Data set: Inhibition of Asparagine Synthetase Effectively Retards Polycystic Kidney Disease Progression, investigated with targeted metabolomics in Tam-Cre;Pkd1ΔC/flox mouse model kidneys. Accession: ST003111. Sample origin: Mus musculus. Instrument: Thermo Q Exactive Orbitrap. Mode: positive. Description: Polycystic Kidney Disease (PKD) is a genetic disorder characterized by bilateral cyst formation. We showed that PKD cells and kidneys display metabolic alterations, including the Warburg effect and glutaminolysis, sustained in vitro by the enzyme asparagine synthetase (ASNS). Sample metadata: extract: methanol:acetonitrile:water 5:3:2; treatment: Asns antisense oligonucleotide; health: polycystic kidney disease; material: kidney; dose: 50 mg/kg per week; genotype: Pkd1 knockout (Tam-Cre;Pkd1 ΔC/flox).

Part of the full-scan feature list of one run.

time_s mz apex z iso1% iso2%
105 203.139 5.9e4 - - -
105 232.154 7.2e5 1 11 -
105 318.166 6.7e5 1 12 -
105 217.105 4.6e5 - - -
105 382.077 4.1e5 1 16 -
105 710.078 3.4e5 - - -
105 828.089 2.8e5 - - -
105 710.221 2.8e5 - - -
105 195.123 2.4e5 - - -
105 828.257 2.4e5 - - -
105 709.791 2.1e5 - - -
105 166.086 1.6e5 - - -
105 122.097 8.8e4 - - -
105 681.069 6.8e4 - - -
105 392.149 5.0e4 - - -
105 304.175 1.1e6 - - -
105 303.884 6.6e5 - - -
105 275.889 3.4e5 - - -
105 299.094 2.7e5 - - -
105 231.084 7.1e4 - - -
106 149.956 8.3e5 - - -
106 304.150 8.3e5 - - -
106 314.092 3.1e5 - - -
106 229.155 2.9e5 - - -
106 407.185 2.8e5 - - -
106 282.910 8.9e4 - - -
106 169.977 8.6e4 - - -
106 199.988 7.6e5 - - -
106 256.175 5.5e5 - - -
106 284.207 3.8e5 - - -
106 287.160 1.5e5 - - -
106 277.105 1.4e5 - - -
106 159.047 1.3e5 - - -
106 292.192 1.0e5 - - -
106 112.520 9.4e4 - - -
106 255.090 6.6e4 - - -
106 238.107 6.0e4 - - -
106 289.212 5.2e4 - - -
106 291.163 6.6e5 - - -
106 276.158 4.4e5 - - -
106 275.110 3.8e5 - - -
106 364.116 2.7e5 - - -
106 294.861 2.7e5 - - -
106 253.128 1.7e5 - - -
106 227.983 1.5e5 - - -
106 290.160 1.2e5 - - -
106 148.958 1.2e5 - - -
106 276.181 1.1e5 - - -
106 237.123 6.8e4 - - -
106 259.402 5.3e4 - - -
106 231.170 5.0e5 - - -
106 178.134 4.0e5 - - -
106 181.072 7.7e4 - - -
106 203.091 7.5e4 - - -
106 281.113 6.5e4 - - -
106 345.152 6.4e4 - - -
106 197.993 4.8e4 - - -
107 206.048 4.3e5 - - -
107 269.175 3.1e5 - - -
107 328.233 2.1e5 - - -
107 229.118 1.3e5 - - -
107 274.111 1.2e5 - - -
107 317.207 6.0e4 - - -
107 125.096 6.0e4 - - -
107 157.964 5.9e4 - - -
107 183.101 5.2e4 - - -
107 175.126 6.1e5 - - -
107 206.045 5.3e5 - - -
107 358.197 5.2e5 1 18 -
107 319.138 5.2e5 - - -
107 348.070 3.7e5 - - -
107 439.101 3.3e5 1 19 -
107 314.181 3.0e5 - - -
107 420.041 2.3e5 2 50 -
107 94.045 2.1e5 - - -
107 99.081 2.0e5 - - -
107 457.112 1.3e5 - - -
107 297.154 1.3e5 - - -
107 180.102 1.2e5 - - -
107 218.085 1.0e5 - - -
107 401.203 9.2e4 - - -
107 359.131 9.0e4 - - -
107 229.137 5.9e4 - - -
107 349.183 1.0e6 1 14 -
107 327.201 9.1e5 1 13 -
107 244.154 3.0e5 - - -
107 190.107 2.3e5 - - -
107 360.202 2.2e5 - - -
107 276.126 2.1e5 - - -
107 265.155 1.9e5 - - -
107 262.165 1.8e5 - - -
107 372.259 1.2e5 - - -
107 284.147 1.1e5 - - -
107 223.105 1.1e5 - - -
107 365.157 1.1e5 - - -
107 786.165 1.0e5 1 43 -
107 373.147 8.0e4 - - -
107 331.223 6.8e4 - - -
107 358.207 3.1e5 - - -
107 157.084 2.9e5 - - -
